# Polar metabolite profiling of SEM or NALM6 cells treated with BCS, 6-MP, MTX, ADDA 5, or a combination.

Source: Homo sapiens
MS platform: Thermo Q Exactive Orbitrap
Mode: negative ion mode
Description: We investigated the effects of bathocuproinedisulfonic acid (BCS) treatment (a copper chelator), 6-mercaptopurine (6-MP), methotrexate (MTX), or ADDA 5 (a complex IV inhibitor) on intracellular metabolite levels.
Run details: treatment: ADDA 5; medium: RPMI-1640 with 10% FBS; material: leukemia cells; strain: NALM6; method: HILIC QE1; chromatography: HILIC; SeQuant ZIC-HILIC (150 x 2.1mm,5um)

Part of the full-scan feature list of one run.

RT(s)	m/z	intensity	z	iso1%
288	257.869	2.9e6	-	-
288	208.974	2.8e6	-	-
288	259.018	1.8e6	-	-
289	290.991	2.5e6	-	-
289	305.979	9.3e5	-	-
289	812.920	6.4e6	1	53
289	307.004	3.4e6	-	-
289	229.977	2.5e6	-	-
289	382.966	2.4e6	-	-
289	262.984	2.4e6	-	-
289	306.019	2.4e6	-	-
289	394.923	2.4e6	-	-
289	277.944	2.3e6	-	-
289	395.995	2.0e6	-	-
289	154.981	1.9e6	-	-
289	99.009	1.6e6	-	-
289	394.751	1.5e6	-	-
289	492.933	1.5e6	-	-
289	426.956	1.3e6	-	-
289	383.977	1.0e6	-	-
289	310.978	1.0e6	-	-
289	165.997	9.9e5	-	-
289	365.975	8.1e5	-	-
290	586.993	3.5e6	1	24
290	584.977	4.7e5	-	-
291	380.987	2.0e6	-	-
291	367.007	2.0e6	-	-
292	137.105	4.7e6	-	-
292	123.015	2.8e6	-	-
292	258.095	6.5e5	-	-
294	269.039	6.7e6	-	-
294	350.010	3.7e6	-	-
294	416.947	3.4e6	-	-
294	594.979	3.3e6	1	20
294	274.001	2.0e6	-	-
294	395.008	1.0e6	-	-
294	261.062	8.0e5	-	-
294	394.916	6.6e5	-	-
294	257.956	5.6e5	-	-
294	346.047	5.4e5	-	-
294	593.982	5.3e5	-	-
294	364.991	6.9e6	-	-
294	233.030	6.7e6	-	-
294	110.958	4.3e6	-	-
294	351.012	3.6e6	-	-
294	347.043	2.9e6	1	10
294	94.981	2.5e6	-	-
294	125.047	2.5e6	-	-
294	263.998	1.1e6	-	-
294	261.966	9.4e5	-	-
294	294.994	6.9e5	-	-
294	348.996	5.8e5	-	-
294	325.998	4.2e5	-	-
299	397.964	7.6e6	-	-
299	182.010	6.5e6	1	9
299	273.977	6.0e6	-	-
299	275.980	5.8e6	-	-
299	381.982	5.0e6	-	-
299	641.945	5.0e6	1	28
299	303.975	4.5e6	-	-
299	122.991	4.4e6	1	7
299	625.949	3.4e6	-	-
299	351.012	3.1e6	1	13
299	205.987	3.0e6	1	14
299	416.947	2.8e6	1	22
299	233.982	2.4e6	-	-
299	200.018	2.1e6	1	17
299	261.967	2.1e6	-	-
299	410.960	1.9e6	-	-
299	199.010	1.9e6	-	-
299	337.013	1.7e6	-	-
299	366.971	1.7e6	-	-
299	255.233	1.6e6	-	-
299	140.982	1.5e6	-	-
299	213.992	1.5e6	-	-
299	217.987	1.4e6	-	-
299	107.991	1.2e6	-	-
299	277.944	1.1e6	-	-
299	277.961	9.4e5	-	-
299	87.885	8.6e5	-	-
299	204.979	8.3e5	-	-
299	198.004	8.1e5	-	-
299	321.001	7.9e5	-	-
299	794.938	7.5e5	-	-
299	372.958	7.3e5	-	-
299	460.960	7.3e5	-	-
299	322.981	7.3e5	-	-
299	189.992	7.2e5	-	-
299	201.992	7.1e5	-	-
299	154.963	6.9e5	-	-
299	135.986	6.9e5	-	-
299	426.955	6.9e5	-	-
299	182.995	6.8e5	-	-
299	199.991	6.6e5	-	-
299	98.025	6.5e5	-	-
299	233.972	5.9e5	-	-
299	814.919	5.4e5	-	-
299	201.982	5.3e5	-	-
299	215.995	5.2e5	-	-
299	175.010	5.0e5	-	-
299	134.047	4.9e5	-	-
299	165.997	4.8e5	-	-
299	291.975	4.7e5	-	-
299	588.990	4.6e5	-	-
299	183.995	4.6e5	-	-
299	260.969	4.4e5	-	-
299	243.990	4.3e5	-	-
299	236.969	4.3e5	-	-
299	392.037	4.2e5	-	-
299	197.481	4.2e5	-	-
299	627.948	4.2e5	-	-
299	150.002	4.1e5	-	-
299	155.976	4.0e5	-	-
300	272.003	7.6e6	1	14
300	173.009	1.8e6	-	-
300	172.958	1.4e6	-	-
300	319.003	1.3e6	-	-
300	216.979	1.2e6	-	-
300	120.999	9.4e5	-	-
300	172.022	8.7e5	-	-
300	183.000	7.7e5	-	-
300	230.009	6.7e5	-	-
300	111.994	6.3e5	-	-
300	198.014	6.2e5	-	-
300	203.995	5.8e5	-	-
300	197.977	5.8e5	-	-
300	203.083	5.7e5	-	-
300	201.002	5.6e5	-	-
300	114.020	5.4e5	-	-
300	234.970	5.2e5	-	-
300	184.979	4.9e5	-	-
300	86.025	4.7e5	-	-
300	171.015	4.7e5	-	-
300	134.007	4.6e5	-	-
300	162.002	4.3e5	-	-
302	154.058	2.1e6	-	-
304	128.035	4.6e6	-	-
304	170.010	1.9e6	-	-
304	106.041	1.4e6	-	-
304	148.044	8.8e5	-	-
305	122.025	9.5e5	-	-
305	161.036	6.6e5	-	-
305	139.005	5.4e5	-	-
305	199.022	4.4e5	-	-
305	834.903	4.4e5	-	-
305	197.996	4.1e5	-	-
307	260.993	6.8e6	-	-
307	106.996	5.2e6	-	-
307	245.972	4.9e6	-	-
307	391.034	4.1e6	-	-
307	167.994	3.2e6	-	-
307	277.009	2.8e6	-	-
307	379.979	2.5e6	-	-
307	289.038	1.8e6	-	-
307	246.023	1.6e6	-	-
307	373.022	1.5e6	-	-
307	378.971	1.4e6	-	-
307	98.743	1.3e6	-	-
307	261.010	1.3e6	-	-
307	185.987	1.2e6	-	-
307	187.022	1.2e6	-	-
307	307.004	1.1e6	-	-
307	390.037	1.0e6	-	-
307	307.000	9.1e5	-	-
307	366.987	9.1e5	-	-
307	284.845	8.5e5	-	-
307	347.026	8.4e5	-	-
307	200.998	8.4e5	-	-
307	212.057	7.8e5	-	-
307	395.995	7.5e5	-	-
307	154.003	6.6e5	-	-
307	306.967	6.3e5	-	-
307	293.176	6.2e5	-	-
307	242.176	6.2e5	-	-
307	154.996	6.0e5	-	-
307	394.756	5.6e5	-	-
307	108.022	5.5e5	-	-
307	745.983	5.4e5	-	-
307	185.969	5.3e5	-	-
307	275.029	4.8e5	-	-
307	286.843	4.6e5	-	-
307	372.971	4.5e5	-	-
307	271.035	4.4e5	-	-
307	363.038	4.3e5	-	-
307	395.031	4.2e5	-	-
307	243.990	4.2e5	-	-
307	288.041	4.0e5	-	-
307	248.973	4.0e5	-	-
310	172.958	4.3e5	-	-
310	157.123	4.3e5	-	-
312	257.968	7.7e5	-	-
312	214.010	6.9e5	-	-
312	284.975	6.9e5	-	-
312	144.030	6.6e5	-	-
312	273.006	6.6e5	-	-
312	257.971	6.1e5	-	-
312	163.077	5.3e5	-	-
312	197.977	4.8e5	-	-
315	112.988	1.1e6	-	-
316	474.959	1.2e6	-	-
